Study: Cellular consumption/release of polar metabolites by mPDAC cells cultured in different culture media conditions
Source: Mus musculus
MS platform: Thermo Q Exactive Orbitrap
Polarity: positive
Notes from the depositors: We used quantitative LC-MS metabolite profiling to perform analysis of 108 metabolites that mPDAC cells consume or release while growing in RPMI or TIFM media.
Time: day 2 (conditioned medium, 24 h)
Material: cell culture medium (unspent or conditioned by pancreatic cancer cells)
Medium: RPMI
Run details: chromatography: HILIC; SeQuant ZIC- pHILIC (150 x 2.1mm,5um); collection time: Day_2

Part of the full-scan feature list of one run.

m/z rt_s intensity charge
225.099 512 6.0e4 -
298.177 512 5.4e4 -
234.918 512 5.3e4 -
105.068 512 5.2e4 -
149.047 512 4.7e4 -
203.140 512 4.6e4 -
177.088 512 4.5e4 -
145.986 512 4.5e4 -
128.954 513 4.5e5 -
226.083 513 1.6e5 -
233.115 513 1.4e5 -
146.118 513 8.0e4 -
229.094 513 6.7e4 -
144.928 513 5.8e4 -
295.173 514 2.0e5 -
141.079 514 5.8e4 -
354.337 514 5.5e4 -
223.158 515 3.8e5 -
240.176 515 1.5e5 -
182.132 515 1.3e5 -
284.136 515 1.1e5 -
147.023 515 1.0e5 -
294.119 515 6.4e4 -
299.157 515 5.9e4 -
399.892 515 5.5e4 -
140.119 515 5.4e4 -
157.081 515 4.7e4 -
398.173 516 1.3e5 -
201.160 516 6.5e4 -
171.104 516 5.1e4 -
173.093 518 2.1e5 -
244.080 518 6.7e4 -
198.124 518 5.3e4 -
424.086 518 5.3e4 -
192.087 518 5.0e4 -
203.053 519 3.9e5 -
175.108 519 1.5e5 -
330.171 519 1.4e5 -
285.225 519 1.1e5 -
348.179 519 9.4e4 -
310.096 519 8.8e4 -
228.099 519 8.4e4 -
274.188 519 6.7e4 -
951.157 519 6.4e4 -
610.264 519 6.4e4 -
227.133 519 5.4e4 -
180.102 519 5.1e4 -
326.197 519 4.5e4 -
451.217 519 4.4e4 -
180.116 520 3.5e5 -
318.130 520 1.2e5 -
172.070 520 8.2e4 -
76.031 520 7.5e4 -
215.034 520 6.8e4 -
180.045 520 6.1e4 -
238.200 520 6.0e4 -
153.041 520 4.8e4 -
141.066 520 4.5e4 -
234.186 520 4.4e4 -
188.036 521 2.5e5 -
372.292 521 2.3e5 -
176.092 521 1.2e5 -
173.075 521 1.1e5 -
255.147 521 7.9e4 -
299.204 521 7.2e4 -
186.650 521 6.1e4 -
292.104 521 5.9e4 -
253.160 521 5.5e4 -
194.045 521 4.6e4 -
131.118 521 4.4e4 -
170.067 522 5.6e5 -
243.109 522 2.4e5 -
145.098 522 1.8e5 -
162.097 522 1.6e5 -
322.911 522 1.2e5 -
292.086 522 7.7e4 -
395.167 522 7.2e4 -
163.076 522 4.7e4 -
173.104 522 4.4e4 -
388.343 522 4.4e4 -
149.027 524 3.1e5 -
252.140 524 2.1e5 -
171.077 524 1.3e5 -
256.082 524 1.3e5 -
238.072 524 1.2e5 -
261.139 524 1.2e5 -
171.078 524 1.1e5 -
172.070 524 9.9e4 -
149.111 524 6.2e4 -
169.098 524 5.2e4 -
330.059 524 4.6e4 -
616.177 524 4.5e4 -
244.130 525 1.9e5 -
164.067 525 1.2e5 -
168.097 525 5.1e4 -
416.216 525 4.9e4 -
199.170 525 4.6e4 -
172.077 525 4.5e4 -
231.125 525 4.5e4 -
168.066 525 4.4e4 -
